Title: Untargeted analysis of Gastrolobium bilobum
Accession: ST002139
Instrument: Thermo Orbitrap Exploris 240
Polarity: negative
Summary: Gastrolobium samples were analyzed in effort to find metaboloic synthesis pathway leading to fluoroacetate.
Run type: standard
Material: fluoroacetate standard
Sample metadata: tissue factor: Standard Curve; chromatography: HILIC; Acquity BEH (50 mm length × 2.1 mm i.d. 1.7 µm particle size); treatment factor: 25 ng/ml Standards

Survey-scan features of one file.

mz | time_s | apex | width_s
295.9204 | 91 | 2.7e4 | 1
170.8283 | 91 | 2.7e4 | 2
163.9857 | 91 | 2.6e4 | 1
173.0454 | 91 | 2.5e4 | 1
194.8557 | 92 | 3.1e4 | 5
134.8977 | 92 | 2.7e4 | 1
147.0186 | 92 | 4.0e4 | 1
186.9342 | 92 | 2.6e4 | 3
134.0347 | 92 | 3.1e4 | 5
260.9164 | 92 | 3.0e4 | 1
137.8918 | 92 | 2.9e4 | 1
115.0037 | 92 | 2.9e4 | 5
175.9417 | 92 | 2.4e4 | 2
196.9021 | 92 | 1.1e5 | 11
118.9308 | 92 | 4.6e4 | 7
158.9755 | 92 | 4.4e4 | 5
339.8383 | 92 | 3.5e4 | 5
366.8869 | 92 | 2.5e4 | 1
115.9207 | 92 | 1.3e5 | 7
177.9130 | 92 | 2.8e4 | 2
202.9288 | 92 | 2.5e4 | 1
334.1020 | 92 | 4.4e4 | 1
292.8570 | 92 | 3.4e4 | 3
279.9966 | 92 | 3.3e4 | 9
110.8990 | 92 | 3.2e4 | 1
175.9812 | 92 | 3.0e4 | 3
96.0203 | 92 | 2.7e4 | 2
275.8879 | 93 | 3.6e4 | 3
238.8703 | 93 | 3.2e4 | 2
160.0377 | 93 | 3.1e4 | 2
118.0159 | 93 | 2.5e4 | 1
336.9478 | 93 | 4.2e4 | 9
231.9165 | 93 | 2.5e4 | 1
251.0205 | 93 | 4.0e4 | 2
195.9058 | 93 | 1.9e5 | 26
275.8794 | 93 | 4.1e4 | 2
207.9186 | 93 | 5.3e4 | 6
170.8289 | 93 | 2.4e4 | 1
132.9918 | 93 | 1.5e5 | 32
174.9559 | 93 | 8.9e4 | 3
274.8907 | 93 | 5.8e4 | 2
274.8803 | 93 | 5.6e4 | 2
332.9220 | 93 | 4.3e4 | 4
366.8868 | 93 | 3.5e4 | 2
128.8781 | 93 | 3.3e4 | 2
196.9470 | 93 | 2.9e4 | 1
162.9780 | 93 | 2.5e4 | 2
273.8828 | 93 | 6.7e4 | 15
325.8623 | 93 | 6.4e4 | 10
342.8773 | 93 | 3.9e4 | 7
343.1397 | 93 | 3.2e4 | 1
134.8977 | 93 | 3.0e4 | 1
122.9756 | 93 | 2.9e4 | 2
199.8049 | 93 | 2.7e4 | 2
192.8406 | 93 | 2.4e4 | 1
96.0204 | 94 | 4.7e4 | 1
328.9591 | 94 | 3.5e4 | 4
164.9273 | 94 | 3.2e4 | 1
271.8964 | 94 | 3.1e4 | 2
225.0396 | 94 | 3.3e4 | 1
99.9258 | 94 | 9.5e4 | 3
175.0010 | 94 | 4.3e4 | 12
124.9841 | 94 | 3.7e4 | 2
96.9601 | 94 | 2.9e4 | 1
182.9844 | 94 | 5.9e4 | 1
315.9273 | 94 | 3.6e4 | 7
257.9241 | 94 | 5.0e4 | 7
137.9867 | 94 | 4.3e4 | 3
229.8742 | 94 | 2.5e4 | 2
196.9943 | 94 | 2.4e4 | 2
211.8855 | 94 | 2.3e4 | 1
322.8932 | 94 | 3.1e4 | 1
174.9556 | 95 | 7.2e4 | 1
238.9490 | 95 | 3.3e4 | 1
163.9858 | 95 | 3.2e4 | 3
118.9267 | 95 | 2.8e4 | 1
231.9372 | 95 | 7.3e4 | 1
410.8649 | 95 | 4.0e4 | 2
188.9332 | 95 | 3.4e4 | 2
186.9341 | 95 | 3.9e4 | 3
263.8895 | 95 | 3.5e4 | 4
321.9037 | 95 | 4.1e4 | 2
114.9898 | 95 | 2.4e4 | 1
68.0142 | 95 | 4.8e4 | 1
319.8272 | 95 | 3.2e4 | 2
173.9576 | 95 | 3.0e4 | 2
273.8912 | 95 | 1.8e5 | 17
68.9958 | 95 | 1.0e5 | 5
244.8770 | 95 | 2.5e4 | 1
62.9849 | 95 | 2.4e4 | 1
312.8647 | 95 | 2.4e4 | 1
79.0177 | 96 | 4.7e4 | 4
135.0425 | 96 | 4.5e4 | 2
203.0739 | 96 | 3.7e4 | 1
318.8723 | 96 | 3.6e4 | 3
121.0394 | 96 | 4.1e4 | 4
102.9489 | 96 | 3.6e4 | 3
203.0752 | 96 | 2.8e4 | 1
275.8879 | 96 | 2.7e4 | 1
241.0191 | 96 | 1.9e5 | 1
394.8908 | 96 | 4.7e4 | 4
328.9589 | 96 | 3.8e4 | 1
291.0160 | 96 | 3.5e4 | 1
328.9976 | 96 | 3.2e4 | 1
278.9301 | 96 | 2.4e4 | 1
163.0028 | 96 | 9.3e4 | 1
255.0597 | 96 | 6.1e4 | 1
184.9843 | 96 | 4.4e4 | 17
187.0977 | 96 | 2.9e4 | 1
115.0037 | 96 | 2.7e4 | 3
192.8406 | 96 | 2.5e4 | 2
240.9289 | 96 | 4.0e4 | 1
229.0014 | 96 | 3.8e4 | 3
195.0137 | 96 | 3.5e4 | 1
342.8773 | 96 | 3.4e4 | 1
362.8755 | 96 | 2.6e4 | 2
256.9029 | 96 | 2.6e4 | 1
174.9560 | 97 | 7.8e4 | 2
160.0377 | 97 | 4.2e4 | 2
163.9857 | 97 | 3.3e4 | 1
174.8872 | 97 | 6.3e4 | 2
249.9423 | 97 | 4.2e4 | 2
222.9032 | 97 | 4.0e4 | 1
135.0426 | 97 | 2.8e4 | 1
161.9136 | 97 | 2.6e4 | 1
291.8572 | 97 | 1.7e5 | 2
121.9441 | 97 | 9.9e4 | 27
184.9929 | 97 | 2.7e4 | 1
132.9002 | 97 | 2.4e4 | 1
299.8198 | 97 | 2.1e5 | 1
189.8579 | 97 | 2.0e5 | 4
177.9029 | 97 | 2.0e5 | 2
199.8051 | 97 | 1.7e5 | 1
171.9469 | 97 | 1.7e5 | 4
299.8663 | 97 | 1.5e5 | 1
261.8925 | 97 | 1.3e5 | 1
158.8468 | 97 | 1.2e5 | 1
337.7936 | 97 | 1.2e5 | 1
214.8796 | 97 | 1.1e5 | 1
357.8798 | 97 | 1.1e5 | 1
221.8425 | 97 | 1.0e5 | 1
263.8894 | 97 | 8.4e4 | 1
163.8974 | 97 | 5.8e4 | 3
319.8272 | 97 | 5.3e4 | 1
203.9368 | 97 | 5.0e4 | 2
210.8422 | 97 | 4.9e4 | 1
211.8852 | 97 | 4.8e4 | 1
108.9020 | 97 | 4.5e4 | 3
177.9131 | 97 | 4.2e4 | 1
186.9340 | 97 | 4.1e4 | 2
268.8009 | 97 | 3.6e4 | 1
175.9419 | 97 | 3.6e4 | 2
134.8977 | 97 | 3.4e4 | 1
278.8296 | 97 | 3.3e4 | 1
298.8875 | 97 | 3.2e4 | 1
195.8109 | 97 | 2.3e5 | 1
153.8686 | 97 | 2.1e5 | 1
265.8510 | 97 | 1.7e5 | 1
94.9250 | 97 | 1.7e5 | 3
233.9296 | 97 | 1.6e5 | 2
155.8657 | 97 | 1.6e5 | 1
297.8692 | 97 | 1.4e5 | 1
219.8454 | 97 | 1.4e5 | 1
173.8283 | 97 | 1.2e5 | 2
258.8188 | 97 | 1.1e5 | 1
223.9000 | 97 | 1.1e5 | 1
267.8479 | 97 | 1.0e5 | 1
256.8221 | 97 | 9.2e4 | 1
253.8268 | 97 | 8.4e4 | 1
166.8331 | 97 | 8.1e4 | 1
261.8133 | 97 | 7.1e4 | 1
359.8774 | 97 | 6.7e4 | 1
216.8767 | 97 | 6.0e4 | 2
321.9037 | 97 | 5.8e4 | 1
231.9167 | 97 | 4.9e4 | 1
301.8167 | 97 | 4.5e4 | 1
234.8506 | 97 | 4.5e4 | 1
207.0511 | 97 | 4.4e4 | 7
157.9313 | 97 | 4.4e4 | 7
207.8368 | 97 | 3.9e4 | 1
205.8396 | 97 | 3.9e4 | 1
191.8552 | 97 | 3.8e4 | 1
301.8633 | 97 | 3.6e4 | 1
143.9521 | 97 | 3.5e4 | 2
96.9221 | 97 | 3.4e4 | 1
176.8260 | 97 | 8.9e4 | 6
232.8539 | 97 | 7.1e4 | 1
289.8903 | 97 | 5.2e4 | 2
275.8795 | 97 | 4.5e4 | 2
185.9473 | 97 | 4.4e4 | 9
201.8020 | 97 | 4.3e4 | 1
228.9866 | 97 | 4.2e4 | 3
267.9532 | 97 | 3.1e4 | 1
194.8558 | 97 | 2.8e4 | 1
199.0068 | 97 | 2.4e4 | 1
230.9000 | 98 | 4.2e4 | 4
312.8643 | 98 | 3.4e4 | 4
374.8332 | 98 | 3.7e4 | 2
173.0456 | 98 | 3.6e4 | 1
227.0538 | 98 | 5.5e4 | 3
